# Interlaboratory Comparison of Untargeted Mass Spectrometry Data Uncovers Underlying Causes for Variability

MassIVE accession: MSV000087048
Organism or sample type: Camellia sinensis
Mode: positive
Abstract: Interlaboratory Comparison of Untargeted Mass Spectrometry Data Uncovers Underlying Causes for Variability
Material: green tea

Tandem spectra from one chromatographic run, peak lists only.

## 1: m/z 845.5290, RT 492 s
peak_mz & relative abundance \\
184.073 & 1.00 \\
828.535 & 0.28 \\
829.542 & 0.18 \\
812.545 & 0.17 \\
830.546 & 0.11 \\
813.542 & 0.09 \\
587.465 & 0.06 \\
810.512 & 0.05 \\
827.519 & 0.05 \\

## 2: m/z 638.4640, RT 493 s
peak_mz & relative abundance \\
184.074 & 1.00 \\
185.077 & 0.06 \\
601.261 & 0.02 \\

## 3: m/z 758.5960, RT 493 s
peak_mz & relative abundance \\
184.074 & 1.00 \\
185.077 & 0.05 \\

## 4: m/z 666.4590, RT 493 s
peak_mz & relative abundance \\
184.074 & 1.00 \\
185.077 & 0.06 \\
184.112 & 0.02 \\

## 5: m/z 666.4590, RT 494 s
peak_mz & relative abundance \\
184.074 & 1.00 \\
185.077 & 0.06 \\
184.113 & 0.04 \\

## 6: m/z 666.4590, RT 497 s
peak_mz & relative abundance \\
184.074 & 1.00 \\
185.076 & 0.06 \\

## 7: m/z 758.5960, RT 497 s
peak_mz & relative abundance \\
184.074 & 1.00 \\
185.078 & 0.07 \\

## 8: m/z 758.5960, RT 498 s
peak_mz & relative abundance \\
184.074 & 1.00 \\
185.077 & 0.07 \\

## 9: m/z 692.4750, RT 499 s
peak_mz & relative abundance \\
184.074 & 1.00 \\
185.076 & 0.06 \\

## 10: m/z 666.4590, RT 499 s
peak_mz & relative abundance \\
184.074 & 1.00 \\
185.077 & 0.07 \\
629.396 & 0.04 \\

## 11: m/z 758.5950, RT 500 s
peak_mz & relative abundance \\
184.074 & 1.00 \\
185.076 & 0.06 \\

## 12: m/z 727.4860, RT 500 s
peak_mz & relative abundance \\
184.074 & 1.00 \\
629.407 & 0.58 \\

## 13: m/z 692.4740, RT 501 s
peak_mz & relative abundance \\
184.073 & 1.00 \\
185.078 & 0.05 \\
673.435 & 0.03 \\

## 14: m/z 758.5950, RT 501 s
peak_mz & relative abundance \\
184.074 & 1.00 \\
185.076 & 0.06 \\

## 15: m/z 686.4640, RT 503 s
peak_mz & relative abundance \\
184.074 & 1.00 \\
185.079 & 0.07 \\
629.342 & 0.02 \\

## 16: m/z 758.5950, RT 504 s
peak_mz & relative abundance \\
184.074 & 1.00 \\
185.077 & 0.06 \\

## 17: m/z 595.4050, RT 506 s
peak_mz & relative abundance \\
579.479 & 1.00 \\
89.061 & 0.34 \\
313.270 & 0.15 \\
555.367 & 0.14 \\
133.090 & 0.14 \\
403.364 & 0.14 \\
327.212 & 0.14 \\
491.404 & 0.13 \\
580.492 & 0.12 \\
177.110 & 0.12 \\
384.086 & 0.12 \\
548.325 & 0.12 \\
401.205 & 0.11 \\
249.187 & 0.11 \\
133.081 & 0.11 \\

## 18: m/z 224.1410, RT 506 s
peak_mz & relative abundance \\
165.055 & 1.00 \\
93.071 & 0.30 \\
121.065 & 0.28 \\
166.058 & 0.12 \\
79.056 & 0.08 \\
119.052 & 0.04 \\
122.066 & 0.04 \\
94.074 & 0.03 \\
100.112 & 0.03 \\
77.039 & 0.03 \\
101.950 & 0.03 \\
138.977 & 0.03 \\
91.055 & 0.03 \\
137.965 & 0.02 \\
58.063 & 0.02 \\

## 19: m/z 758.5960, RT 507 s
peak_mz & relative abundance \\
184.074 & 1.00 \\
185.077 & 0.08 \\

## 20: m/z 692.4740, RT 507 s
peak_mz & relative abundance \\
184.074 & 1.00 \\
185.079 & 0.05 \\

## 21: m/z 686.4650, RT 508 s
peak_mz & relative abundance \\
184.074 & 1.00 \\
185.079 & 0.05 \\
253.142 & 0.02 \\

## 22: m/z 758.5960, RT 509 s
peak_mz & relative abundance \\
184.074 & 1.00 \\
185.077 & 0.06 \\

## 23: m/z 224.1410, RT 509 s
peak_mz & relative abundance \\
165.054 & 1.00 \\
93.070 & 0.29 \\
121.065 & 0.24 \\
166.060 & 0.16 \\
79.053 & 0.08 \\
58.066 & 0.07 \\
100.112 & 0.06 \\
119.048 & 0.06 \\
101.954 & 0.04 \\
120.057 & 0.04 \\
143.118 & 0.04 \\
99.967 & 0.03 \\
60.079 & 0.03 \\
94.072 & 0.02 \\

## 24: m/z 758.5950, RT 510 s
peak_mz & relative abundance \\
184.074 & 1.00 \\
185.077 & 0.06 \\
719.335 & 0.02 \\

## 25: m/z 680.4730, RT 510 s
peak_mz & relative abundance \\
184.074 & 1.00 \\
185.080 & 0.04 \\
185.068 & 0.02 \\

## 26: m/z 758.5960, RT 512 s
peak_mz & relative abundance \\
184.074 & 1.00 \\
185.077 & 0.07 \\
719.336 & 0.03 \\

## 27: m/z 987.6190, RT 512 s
peak_mz & relative abundance \\
985.562 & 1.00 \\
184.072 & 0.91 \\

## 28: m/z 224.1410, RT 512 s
peak_mz & relative abundance \\
165.055 & 1.00 \\
93.070 & 0.36 \\
121.065 & 0.35 \\
79.054 & 0.11 \\
166.059 & 0.11 \\
119.046 & 0.06 \\
101.951 & 0.05 \\
60.079 & 0.05 \\
94.073 & 0.04 \\
100.113 & 0.04 \\
91.053 & 0.03 \\
143.117 & 0.03 \\
58.064 & 0.03 \\
179.121 & 0.02 \\
105.034 & 0.02 \\
141.937 & 0.02 \\

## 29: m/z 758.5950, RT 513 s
peak_mz & relative abundance \\
184.074 & 1.00 \\
185.077 & 0.07 \\
719.336 & 0.02 \\

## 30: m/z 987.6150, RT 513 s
peak_mz & relative abundance \\
985.564 & 1.00 \\

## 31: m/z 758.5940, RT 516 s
peak_mz & relative abundance \\
184.074 & 1.00 \\
185.077 & 0.07 \\

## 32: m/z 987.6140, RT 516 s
peak_mz & relative abundance \\
371.162 & 1.00 \\

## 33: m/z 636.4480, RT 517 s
peak_mz & relative abundance \\
184.074 & 1.00 \\
185.076 & 0.06 \\

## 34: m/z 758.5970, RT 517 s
peak_mz & relative abundance \\
184.074 & 1.00 \\
185.077 & 0.07 \\

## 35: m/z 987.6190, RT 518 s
peak_mz & relative abundance \\
371.162 & 1.00 \\

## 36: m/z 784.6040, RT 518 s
peak_mz & relative abundance \\
184.074 & 1.00 \\
185.078 & 0.09 \\
607.433 & 0.03 \\

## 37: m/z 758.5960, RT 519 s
peak_mz & relative abundance \\
184.074 & 1.00 \\
185.077 & 0.06 \\

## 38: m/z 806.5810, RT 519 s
peak_mz & relative abundance \\
184.073 & 1.00 \\
788.542 & 0.34 \\
770.528 & 0.13 \\
789.544 & 0.12 \\
787.528 & 0.10 \\
650.439 & 0.09 \\
690.470 & 0.08 \\
730.503 & 0.06 \\
792.510 & 0.05 \\
790.556 & 0.04 \\
771.520 & 0.04 \\
185.075 & 0.04 \\
691.471 & 0.03 \\
185.086 & 0.03 \\
771.555 & 0.03 \\
651.443 & 0.02 \\
790.511 & 0.02 \\

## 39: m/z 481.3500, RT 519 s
peak_mz & relative abundance \\
441.299 & 1.00 \\
443.204 & 0.35 \\
442.305 & 0.32 \\
313.269 & 0.12 \\
315.127 & 0.09 \\
443.299 & 0.08 \\
315.157 & 0.07 \\
444.212 & 0.07 \\
171.096 & 0.06 \\
184.075 & 0.06 \\
133.091 & 0.05 \\
467.362 & 0.05 \\
401.272 & 0.04 \\
297.184 & 0.04 \\
439.362 & 0.04 \\
166.099 & 0.04 \\
88.076 & 0.04 \\
190.132 & 0.04 \\

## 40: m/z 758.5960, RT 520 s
peak_mz & relative abundance \\
184.074 & 1.00 \\
185.077 & 0.07 \\

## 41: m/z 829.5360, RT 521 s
peak_mz & relative abundance \\
184.074 & 1.00 \\
573.491 & 0.16 \\
812.537 & 0.15 \\
814.567 & 0.10 \\
813.548 & 0.09 \\
810.523 & 0.07 \\
812.571 & 0.07 \\
185.077 & 0.06 \\
313.274 & 0.06 \\
770.463 & 0.06 \\
535.288 & 0.06 \\
730.469 & 0.06 \\
811.514 & 0.05 \\
507.405 & 0.05 \\

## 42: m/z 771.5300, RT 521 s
peak_mz & relative abundance \\
609.451 & 1.00 \\
610.455 & 0.43 \\
184.073 & 0.22 \\
611.457 & 0.11 \\
591.438 & 0.06 \\
756.561 & 0.04 \\
517.406 & 0.03 \\
735.484 & 0.03 \\
753.506 & 0.02 \\
592.444 & 0.02 \\
535.419 & 0.02 \\

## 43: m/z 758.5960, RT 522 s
peak_mz & relative abundance \\
184.074 & 1.00 \\
185.077 & 0.06 \\

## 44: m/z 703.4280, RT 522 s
peak_mz & relative abundance \\
184.074 & 1.00 \\
519.295 & 0.09 \\

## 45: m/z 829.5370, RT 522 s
peak_mz & relative abundance \\
184.075 & 1.00 \\
812.542 & 0.28 \\
573.488 & 0.14 \\
813.551 & 0.14 \\
794.532 & 0.11 \\
814.547 & 0.07 \\
507.400 & 0.07 \\
769.458 & 0.06 \\
795.521 & 0.05 \\

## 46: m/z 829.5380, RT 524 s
peak_mz & relative abundance \\
184.073 & 1.00 \\
426.218 & 0.41 \\
425.213 & 0.38 \\
812.542 & 0.30 \\
813.547 & 0.16 \\
573.484 & 0.09 \\
814.548 & 0.09 \\
794.529 & 0.08 \\
427.221 & 0.08 \\
778.544 & 0.08 \\
796.543 & 0.05 \\
185.079 & 0.05 \\
507.405 & 0.04 \\
814.578 & 0.04 \\
441.294 & 0.03 \\
779.521 & 0.03 \\
730.459 & 0.03 \\
769.449 & 0.03 \\

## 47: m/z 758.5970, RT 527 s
peak_mz & relative abundance \\
184.074 & 1.00 \\
185.077 & 0.06 \\

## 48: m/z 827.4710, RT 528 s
peak_mz & relative abundance \\
425.216 & 1.00 \\
184.075 & 0.47 \\
426.220 & 0.21 \\
812.547 & 0.20 \\
771.477 & 0.08 \\
794.528 & 0.07 \\
813.542 & 0.05 \\
427.216 & 0.05 \\
810.525 & 0.05 \\
769.462 & 0.03 \\
628.607 & 0.03 \\
778.538 & 0.03 \\
772.485 & 0.03 \\
795.538 & 0.02 \\
811.539 & 0.02 \\

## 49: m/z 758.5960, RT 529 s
peak_mz & relative abundance \\
184.074 & 1.00 \\
185.077 & 0.06 \\

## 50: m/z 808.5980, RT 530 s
peak_mz & relative abundance \\
184.074 & 1.00 \\
790.558 & 0.31 \\
690.469 & 0.25 \\
772.548 & 0.16 \\
791.564 & 0.15 \\
691.476 & 0.11 \\
794.530 & 0.09 \\
185.078 & 0.08 \\
773.552 & 0.07 \\
792.558 & 0.04 \\
692.478 & 0.03 \\
789.539 & 0.02 \\
754.535 & 0.02 \\

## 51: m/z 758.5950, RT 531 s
peak_mz & relative abundance \\
184.074 & 1.00 \\
185.076 & 0.06 \\

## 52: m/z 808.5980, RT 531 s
peak_mz & relative abundance \\
184.074 & 1.00 \\
790.560 & 0.33 \\
690.470 & 0.22 \\
772.547 & 0.16 \\
791.563 & 0.15 \\
691.474 & 0.11 \\
794.533 & 0.11 \\
650.438 & 0.10 \\
773.552 & 0.08 \\
185.077 & 0.07 \\
651.443 & 0.04 \\
792.562 & 0.04 \\
692.475 & 0.03 \\
754.538 & 0.03 \\
774.552 & 0.02 \\

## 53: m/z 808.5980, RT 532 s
peak_mz & relative abundance \\
184.074 & 1.00 \\
790.558 & 0.37 \\
690.472 & 0.20 \\
791.561 & 0.19 \\
772.548 & 0.17 \\
650.436 & 0.16 \\
794.532 & 0.10 \\
691.471 & 0.08 \\
185.078 & 0.07 \\
773.552 & 0.07 \\
651.440 & 0.06 \\
792.565 & 0.04 \\
754.539 & 0.03 \\
774.556 & 0.03 \\

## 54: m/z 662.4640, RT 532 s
peak_mz & relative abundance \\
184.074 & 1.00 \\
185.077 & 0.06 \\

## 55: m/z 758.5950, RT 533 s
peak_mz & relative abundance \\
184.074 & 1.00 \\
185.076 & 0.07 \\

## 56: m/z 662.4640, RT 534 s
peak_mz & relative abundance \\
184.074 & 1.00 \\
185.076 & 0.06 \\

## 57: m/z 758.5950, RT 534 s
peak_mz & relative abundance \\
184.074 & 1.00 \\
185.078 & 0.05 \\

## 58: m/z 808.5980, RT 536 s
peak_mz & relative abundance \\
184.074 & 1.00 \\
790.558 & 0.33 \\
650.438 & 0.30 \\
794.530 & 0.18 \\
791.560 & 0.16 \\
772.545 & 0.14 \\
690.470 & 0.11 \\
651.440 & 0.10 \\
773.547 & 0.06 \\
185.078 & 0.05 \\
754.536 & 0.05 \\
691.475 & 0.04 \\
652.439 & 0.03 \\
792.567 & 0.03 \\
792.527 & 0.02 \\

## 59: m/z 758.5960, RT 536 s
peak_mz & relative abundance \\
184.074 & 1.00 \\
185.076 & 0.06 \\

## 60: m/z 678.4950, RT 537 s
peak_mz & relative abundance \\
184.074 & 1.00 \\
185.076 & 0.06 \\
313.275 & 0.02 \\
245.137 & 0.02 \\

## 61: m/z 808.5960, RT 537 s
peak_mz & relative abundance \\
184.074 & 1.00 \\
790.558 & 0.33 \\
650.438 & 0.29 \\
794.529 & 0.24 \\
791.557 & 0.15 \\
772.544 & 0.12 \\
651.444 & 0.11 \\
690.467 & 0.07 \\
185.077 & 0.07 \\
773.550 & 0.06 \\
792.552 & 0.06 \\
754.531 & 0.03 \\
652.439 & 0.03 \\
691.472 & 0.03 \\
774.552 & 0.02 \\
755.534 & 0.02 \\

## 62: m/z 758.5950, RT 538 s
peak_mz & relative abundance \\
184.074 & 1.00 \\
185.077 & 0.06 \\

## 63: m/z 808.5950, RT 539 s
peak_mz & relative abundance \\
184.073 & 1.00 \\
650.437 & 0.36 \\
790.556 & 0.29 \\
794.531 & 0.23 \\
791.561 & 0.15 \\
772.548 & 0.14 \\
651.440 & 0.13 \\
185.076 & 0.06 \\
773.543 & 0.06 \\
690.467 & 0.04 \\
792.563 & 0.03 \\
773.574 & 0.03 \\
755.540 & 0.03 \\
754.523 & 0.02 \\
652.442 & 0.02 \\
792.504 & 0.02 \\
789.547 & 0.02 \\

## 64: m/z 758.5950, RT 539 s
peak_mz & relative abundance \\
184.074 & 1.00 \\
185.077 & 0.05 \\

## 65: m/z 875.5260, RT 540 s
peak_mz & relative abundance \\
279.159 & 1.00 \\
780.551 & 0.62 \\
535.394 & 0.48 \\
184.072 & 0.20 \\
591.223 & 0.18 \\

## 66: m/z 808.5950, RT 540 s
peak_mz & relative abundance \\
184.073 & 1.00 \\
794.530 & 0.33 \\
790.557 & 0.31 \\
650.438 & 0.30 \\
791.558 & 0.11 \\
772.548 & 0.10 \\
651.442 & 0.10 \\
773.545 & 0.06 \\
185.077 & 0.04 \\
754.542 & 0.03 \\
792.560 & 0.03 \\
652.448 & 0.03 \\
792.507 & 0.02 \\

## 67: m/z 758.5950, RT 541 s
peak_mz & relative abundance \\
184.074 & 1.00 \\
185.076 & 0.06 \\

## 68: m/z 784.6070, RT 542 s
peak_mz & relative abundance \\
184.074 & 1.00 \\
185.077 & 0.08 \\
607.436 & 0.07 \\
625.449 & 0.03 \\
347.220 & 0.03 \\
335.259 & 0.03 \\
273.186 & 0.03 \\

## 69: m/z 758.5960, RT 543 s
peak_mz & relative abundance \\
184.074 & 1.00 \\
185.077 & 0.06 \\

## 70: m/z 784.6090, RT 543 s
peak_mz & relative abundance \\
184.074 & 1.00 \\
185.077 & 0.08 \\
607.430 & 0.03 \\

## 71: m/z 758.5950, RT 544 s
peak_mz & relative abundance \\
184.074 & 1.00 \\
185.077 & 0.07 \\

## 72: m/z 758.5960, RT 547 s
peak_mz & relative abundance \\
184.074 & 1.00 \\
185.076 & 0.06 \\

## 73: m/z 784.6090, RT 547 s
peak_mz & relative abundance \\
184.074 & 1.00 \\
185.076 & 0.05 \\
770.536 & 0.02 \\

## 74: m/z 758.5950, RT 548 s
peak_mz & relative abundance \\
184.074 & 1.00 \\
185.076 & 0.06 \\
